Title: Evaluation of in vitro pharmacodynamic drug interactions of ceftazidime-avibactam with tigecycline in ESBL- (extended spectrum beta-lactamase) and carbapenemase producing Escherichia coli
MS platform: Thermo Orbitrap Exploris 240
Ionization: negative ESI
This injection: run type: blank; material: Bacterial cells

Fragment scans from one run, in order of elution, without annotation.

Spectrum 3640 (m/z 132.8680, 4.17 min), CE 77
* 65.015 (11)
* 106.042 (6)
* 132.868 (999)

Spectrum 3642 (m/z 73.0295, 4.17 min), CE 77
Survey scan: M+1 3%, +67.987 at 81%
* 58.698 (28)
* 73.030 (999)

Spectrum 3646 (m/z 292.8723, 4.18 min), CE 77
* 62.019 (47)
* 71.014 (65)
* 82.083 (43)
* 106.042 (328)
* 123.903 (144)
* 148.054 (48)
* 192.116 (88)
* 193.160 (54)
* 194.974 (487)
* 220.147 (447)
* 221.155 (999)
* 225.056 (43)
* 236.106 (619)
* 274.882 (162)

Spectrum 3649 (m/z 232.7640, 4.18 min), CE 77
* 132.868 (759)
* 134.866 (999)
* 134.893 (10)
* 214.914 (31)
* 232.764 (132)

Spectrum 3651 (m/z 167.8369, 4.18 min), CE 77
* 44.419 (38)
* 47.641 (35)
* 56.378 (45)
* 58.996 (43)
* 61.753 (40)
* 73.654 (37)
* 132.868 (999)
* 167.838 (110)

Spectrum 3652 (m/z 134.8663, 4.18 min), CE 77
* 134.866 (999)
* 134.893 (14)

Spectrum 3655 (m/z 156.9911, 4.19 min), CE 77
* 59.014 (999)
* 65.015 (149)
* 112.923 (859)
* 130.042 (170)

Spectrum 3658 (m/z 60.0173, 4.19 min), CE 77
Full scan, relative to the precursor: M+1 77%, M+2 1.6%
* 59.986 (7)
* 60.017 (999)

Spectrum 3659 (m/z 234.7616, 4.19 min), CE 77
* 59.014 (13)
* 66.010 (21)
* 89.019 (11)
* 132.868 (141)
* 134.866 (999)
* 136.863 (446)
* 213.015 (11)
* 234.762 (74)

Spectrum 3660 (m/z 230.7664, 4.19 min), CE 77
* 132.868 (999)
* 230.766 (45)

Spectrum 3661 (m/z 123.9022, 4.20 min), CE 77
* 41.015 (186)
* 41.999 (30)
* 82.041 (94)
* 117.936 (38)
* 123.902 (999)

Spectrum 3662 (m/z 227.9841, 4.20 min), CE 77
* 59.897 (50)
* 87.998 (45)
* 106.041 (999)
* 125.900 (666)
* 127.897 (686)
* 183.995 (96)
* 197.206 (47)

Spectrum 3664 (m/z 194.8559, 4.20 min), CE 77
* 61.989 (14)
* 64.020 (14)
* 65.015 (13)
* 106.041 (999)
* 129.947 (13)
* 132.868 (49)
* 153.948 (13)
* 176.896 (21)

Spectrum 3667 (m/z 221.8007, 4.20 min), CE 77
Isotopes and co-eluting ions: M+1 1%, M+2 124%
* 61.988 (18)
* 123.902 (999)
* 132.868 (14)
* 159.886 (13)
* 221.800 (156)

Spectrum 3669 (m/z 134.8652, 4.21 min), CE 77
* 134.866 (999)
* 134.892 (10)

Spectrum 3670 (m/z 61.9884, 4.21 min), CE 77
* 45.994 (74)
* 61.988 (999)

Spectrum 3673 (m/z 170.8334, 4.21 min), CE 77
* 157.831 (167)
* 170.834 (999)

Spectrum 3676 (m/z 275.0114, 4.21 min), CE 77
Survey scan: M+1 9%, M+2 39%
* 75.677 (20)
* 88.208 (25)
* 106.041 (999)
* 233.991 (21)
* 275.011 (186)

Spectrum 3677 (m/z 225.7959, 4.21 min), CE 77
* 123.902 (293)
* 125.900 (999)
* 127.898 (237)
* 136.863 (24)
* 198.234 (15)
* 225.796 (185)

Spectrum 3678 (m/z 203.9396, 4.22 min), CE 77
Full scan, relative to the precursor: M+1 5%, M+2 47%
* 50.990 (25)
* 61.988 (26)
* 106.041 (999)
* 123.902 (121)
* 125.900 (214)
* 203.940 (206)

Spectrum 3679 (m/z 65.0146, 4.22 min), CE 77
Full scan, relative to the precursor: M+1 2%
* 64.007 (24)
* 65.015 (999)

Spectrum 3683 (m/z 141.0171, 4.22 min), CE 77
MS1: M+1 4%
* 59.014 (999)
* 86.874 (20)
* 112.112 (20)

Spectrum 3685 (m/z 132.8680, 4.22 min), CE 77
* 65.015 (15)
* 106.041 (8)
* 132.868 (999)

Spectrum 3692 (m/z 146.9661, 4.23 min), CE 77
* 41.015 (27)
* 44.980 (21)
* 45.994 (45)
* 61.988 (999)
* 69.053 (25)
* 105.046 (25)

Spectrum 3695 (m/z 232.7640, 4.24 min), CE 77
* 132.868 (678)
* 134.865 (999)
* 214.914 (28)
* 232.764 (92)

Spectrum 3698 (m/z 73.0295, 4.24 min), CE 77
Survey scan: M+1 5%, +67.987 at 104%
* 73.030 (999)

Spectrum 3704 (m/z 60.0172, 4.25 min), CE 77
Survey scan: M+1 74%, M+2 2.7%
* 59.985 (16)
* 60.017 (999)

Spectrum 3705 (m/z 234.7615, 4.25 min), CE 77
* 132.868 (173)
* 134.866 (999)
* 136.863 (454)
* 234.761 (89)

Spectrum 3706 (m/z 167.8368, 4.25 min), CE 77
* 46.724 (39)
* 132.868 (999)
* 161.630 (34)
* 167.837 (100)

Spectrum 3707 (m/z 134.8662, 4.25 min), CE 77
* 134.866 (999)
* 134.894 (12)
* 134.908 (6)

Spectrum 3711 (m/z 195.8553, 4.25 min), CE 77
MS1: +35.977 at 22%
* 61.988 (999)
* 107.045 (78)

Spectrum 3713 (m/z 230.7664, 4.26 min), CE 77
* 132.868 (999)
* 230.767 (74)

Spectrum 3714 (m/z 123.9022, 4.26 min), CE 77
* 41.015 (111)
* 66.061 (32)
* 82.030 (44)
* 82.041 (104)
* 82.057 (40)
* 123.902 (999)

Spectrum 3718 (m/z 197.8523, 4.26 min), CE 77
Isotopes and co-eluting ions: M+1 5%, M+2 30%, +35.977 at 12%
* 45.134 (66)
* 52.375 (50)
* 58.266 (57)
* 61.988 (999)
* 106.562 (51)
* 109.104 (58)
* 128.552 (62)
* 176.959 (53)

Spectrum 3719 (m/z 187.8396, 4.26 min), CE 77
* 55.908 (78)
* 84.567 (73)
* 84.848 (74)
* 123.902 (999)

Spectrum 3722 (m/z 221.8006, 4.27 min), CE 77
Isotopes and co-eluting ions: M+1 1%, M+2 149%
* 61.988 (16)
* 123.902 (999)
* 132.868 (19)
* 159.887 (17)
* 221.801 (166)

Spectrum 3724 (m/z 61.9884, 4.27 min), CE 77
* 45.994 (74)
* 61.988 (999)

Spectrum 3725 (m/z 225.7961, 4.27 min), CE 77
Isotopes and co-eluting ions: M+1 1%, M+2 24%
* 103.956 (18)
* 123.902 (246)
* 125.900 (999)
* 127.897 (244)
* 134.865 (15)
* 157.915 (12)
* 225.796 (177)

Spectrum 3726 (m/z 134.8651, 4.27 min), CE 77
* 134.866 (999)
* 134.887 (8)
* 134.893 (16)
* 135.045 (6)

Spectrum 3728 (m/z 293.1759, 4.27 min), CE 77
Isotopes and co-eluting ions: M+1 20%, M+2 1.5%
* 71.014 (86)
* 106.041 (235)
* 123.903 (62)
* 192.116 (97)
* 194.974 (201)
* 220.147 (495)
* 220.172 (49)
* 221.155 (999)
* 236.106 (663)
* 274.882 (129)

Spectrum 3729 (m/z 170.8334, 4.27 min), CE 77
* 65.015 (163)
* 170.833 (999)

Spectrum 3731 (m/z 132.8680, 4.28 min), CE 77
* 65.015 (10)
* 132.868 (999)

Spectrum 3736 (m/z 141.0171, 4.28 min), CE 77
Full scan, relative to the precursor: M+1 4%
* 59.014 (999)
* 71.567 (23)
* 82.559 (19)
* 92.313 (19)
* 103.463 (19)

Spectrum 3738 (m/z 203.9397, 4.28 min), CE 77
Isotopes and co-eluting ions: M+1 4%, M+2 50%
* 64.019 (43)
* 65.015 (36)
* 106.041 (999)
* 114.937 (35)
* 123.903 (82)
* 125.900 (148)
* 203.940 (66)

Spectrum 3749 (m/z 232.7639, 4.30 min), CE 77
* 132.868 (731)
* 134.866 (999)
* 214.915 (19)
* 232.764 (79)

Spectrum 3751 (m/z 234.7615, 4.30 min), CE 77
* 132.868 (189)
* 134.866 (999)
* 136.863 (472)
* 234.762 (91)

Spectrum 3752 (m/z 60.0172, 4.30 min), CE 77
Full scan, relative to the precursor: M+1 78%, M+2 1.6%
* 59.014 (5)
* 59.985 (16)
* 60.017 (999)

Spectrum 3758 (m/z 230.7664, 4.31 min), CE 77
* 132.868 (999)
* 230.766 (66)

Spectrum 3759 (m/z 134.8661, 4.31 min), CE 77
* 134.866 (999)
* 134.893 (13)
* 135.045 (6)

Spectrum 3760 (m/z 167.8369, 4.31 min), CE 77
* 42.313 (69)
* 44.420 (61)
* 67.832 (71)
* 132.868 (999)
* 167.837 (108)

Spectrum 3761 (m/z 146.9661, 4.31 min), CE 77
* 41.015 (31)
* 45.994 (38)
* 61.988 (999)
* 76.985 (26)
* 94.891 (26)
* 138.100 (24)

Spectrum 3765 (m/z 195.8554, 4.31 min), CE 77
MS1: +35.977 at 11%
* 45.994 (83)
* 61.988 (999)
* 159.071 (112)
* 178.135 (76)

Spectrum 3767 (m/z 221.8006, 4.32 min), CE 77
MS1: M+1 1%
* 61.988 (23)
* 123.902 (999)
* 132.868 (10)
* 159.886 (20)
* 221.801 (178)

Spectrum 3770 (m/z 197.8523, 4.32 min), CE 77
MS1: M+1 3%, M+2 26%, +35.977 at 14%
* 45.994 (51)
* 61.988 (999)
* 101.339 (58)
* 152.224 (49)

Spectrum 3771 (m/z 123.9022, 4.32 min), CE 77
* 41.014 (217)
* 59.903 (36)
* 82.030 (68)
* 82.041 (100)
* 123.902 (999)

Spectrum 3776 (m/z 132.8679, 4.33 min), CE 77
* 65.015 (9)
* 106.041 (5)
* 132.868 (999)

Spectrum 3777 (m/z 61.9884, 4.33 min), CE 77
* 45.994 (89)
* 56.004 (5)
* 61.988 (999)

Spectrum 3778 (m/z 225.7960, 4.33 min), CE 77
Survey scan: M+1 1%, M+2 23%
* 103.957 (25)
* 123.902 (260)
* 125.900 (999)
* 127.898 (250)
* 203.896 (13)
* 225.796 (176)

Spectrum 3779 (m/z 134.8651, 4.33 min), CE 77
* 134.866 (999)
* 134.893 (13)

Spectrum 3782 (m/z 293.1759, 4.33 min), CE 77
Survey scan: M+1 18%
* 71.014 (109)
* 98.080 (39)
* 101.108 (37)
* 106.041 (141)
* 123.902 (99)
* 192.116 (71)
* 193.159 (47)
* 194.974 (320)
* 220.147 (484)
* 221.155 (999)
* 236.106 (580)
* 274.882 (88)

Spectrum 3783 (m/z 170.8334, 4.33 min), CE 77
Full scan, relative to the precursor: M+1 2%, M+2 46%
* 40.002 (188)
* 68.933 (184)
* 108.870 (162)
* 170.834 (999)

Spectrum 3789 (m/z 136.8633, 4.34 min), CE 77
* 57.023 (10)
* 59.014 (70)
* 92.977 (40)
* 136.863 (999)

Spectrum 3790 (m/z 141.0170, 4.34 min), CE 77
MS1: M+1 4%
* 59.014 (999)
* 60.705 (19)
* 119.557 (22)
* 120.275 (22)

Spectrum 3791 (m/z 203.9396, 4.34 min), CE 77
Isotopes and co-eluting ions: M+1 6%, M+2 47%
* 65.015 (42)
* 74.004 (24)
* 78.952 (22)
* 100.940 (22)
* 106.041 (999)
* 114.936 (42)
* 123.902 (92)
* 125.900 (164)
* 203.940 (88)

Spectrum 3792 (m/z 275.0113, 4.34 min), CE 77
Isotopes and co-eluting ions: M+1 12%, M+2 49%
* 59.952 (107)
* 65.015 (154)
* 99.029 (92)
* 106.041 (999)
* 275.013 (230)

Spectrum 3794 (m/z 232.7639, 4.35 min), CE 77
* 132.868 (762)
* 134.865 (999)
* 214.915 (20)
* 232.764 (89)

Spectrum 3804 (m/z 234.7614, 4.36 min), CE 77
* 132.868 (192)
* 134.866 (999)
* 136.863 (466)
* 234.762 (60)

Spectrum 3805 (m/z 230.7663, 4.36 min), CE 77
* 132.868 (999)
* 230.767 (41)

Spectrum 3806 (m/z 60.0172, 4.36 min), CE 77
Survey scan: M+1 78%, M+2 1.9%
* 59.986 (6)
* 60.017 (999)

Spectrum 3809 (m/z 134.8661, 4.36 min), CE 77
* 134.839 (7)
* 134.866 (999)

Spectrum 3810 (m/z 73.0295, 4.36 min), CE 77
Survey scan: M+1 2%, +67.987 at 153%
* 53.932 (42)
* 73.030 (999)

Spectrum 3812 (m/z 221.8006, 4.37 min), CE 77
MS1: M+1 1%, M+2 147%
* 61.988 (21)
* 123.902 (999)
* 123.926 (10)
* 132.868 (17)
* 159.887 (24)
* 221.800 (162)

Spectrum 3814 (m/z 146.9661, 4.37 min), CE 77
* 45.994 (46)
* 57.976 (23)
* 61.988 (999)
* 108.051 (23)
* 146.963 (22)

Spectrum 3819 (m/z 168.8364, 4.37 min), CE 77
* 43.579 (141)
* 69.010 (223)
* 130.464 (151)
* 168.836 (999)

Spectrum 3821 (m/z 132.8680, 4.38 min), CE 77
* 65.015 (15)
* 91.030 (6)
* 106.041 (11)
* 132.868 (999)

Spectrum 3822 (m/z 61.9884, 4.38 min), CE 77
* 45.994 (75)
* 61.988 (999)

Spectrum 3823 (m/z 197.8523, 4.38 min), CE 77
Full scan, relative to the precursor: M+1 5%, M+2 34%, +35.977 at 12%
* 45.994 (71)
* 46.173 (49)
* 48.871 (42)
* 57.131 (39)
* 61.988 (999)
* 96.873 (38)
* 112.808 (45)
* 127.461 (44)

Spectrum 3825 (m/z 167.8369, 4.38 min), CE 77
* 78.093 (46)
* 121.991 (53)
* 132.868 (999)
* 167.837 (47)

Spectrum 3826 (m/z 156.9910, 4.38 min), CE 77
* 59.014 (999)
* 112.923 (917)
* 121.124 (132)

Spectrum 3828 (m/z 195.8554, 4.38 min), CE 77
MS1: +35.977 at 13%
* 61.988 (999)
* 107.036 (132)
* 107.045 (138)
* 154.190 (58)

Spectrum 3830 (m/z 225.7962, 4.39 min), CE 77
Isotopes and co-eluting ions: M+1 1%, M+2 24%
* 103.957 (18)
* 123.902 (256)
* 125.900 (999)
* 127.898 (242)
* 147.947 (15)
* 225.796 (271)

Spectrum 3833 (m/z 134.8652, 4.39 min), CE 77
* 134.830 (5)
* 134.839 (6)
* 134.866 (999)
* 134.887 (6)
* 134.892 (6)
* 134.908 (7)

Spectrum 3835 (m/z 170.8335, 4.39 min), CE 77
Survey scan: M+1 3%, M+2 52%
* 40.772 (116)
* 41.953 (120)
* 49.159 (103)
* 68.237 (104)
* 81.684 (100)
* 163.775 (104)
* 170.833 (999)

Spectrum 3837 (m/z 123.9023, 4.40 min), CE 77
* 41.015 (117)
* 66.010 (46)
* 82.030 (42)
* 82.041 (133)
* 123.902 (999)

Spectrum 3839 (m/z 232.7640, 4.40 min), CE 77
* 132.868 (702)
* 134.866 (999)
* 214.915 (18)
* 232.764 (142)

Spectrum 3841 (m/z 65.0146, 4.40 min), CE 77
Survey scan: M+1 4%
* 42.360 (10)
* 65.015 (999)

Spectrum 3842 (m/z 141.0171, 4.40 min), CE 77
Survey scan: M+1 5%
* 41.279 (18)
* 49.551 (23)
* 59.014 (999)
* 73.648 (21)

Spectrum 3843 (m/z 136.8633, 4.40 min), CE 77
* 44.934 (10)
* 55.917 (10)
* 59.014 (59)
* 92.977 (47)
* 136.863 (999)

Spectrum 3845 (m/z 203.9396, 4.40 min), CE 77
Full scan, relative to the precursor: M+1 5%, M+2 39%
* 106.041 (999)
* 114.937 (31)
* 123.903 (77)
* 125.900 (98)
* 203.940 (162)

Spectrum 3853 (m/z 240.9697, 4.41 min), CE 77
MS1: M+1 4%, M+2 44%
* 59.014 (999)
* 100.063 (99)
* 116.935 (91)

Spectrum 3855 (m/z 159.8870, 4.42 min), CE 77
* 61.988 (999)
* 74.063 (91)
* 78.545 (74)
* 102.598 (82)
* 159.887 (171)
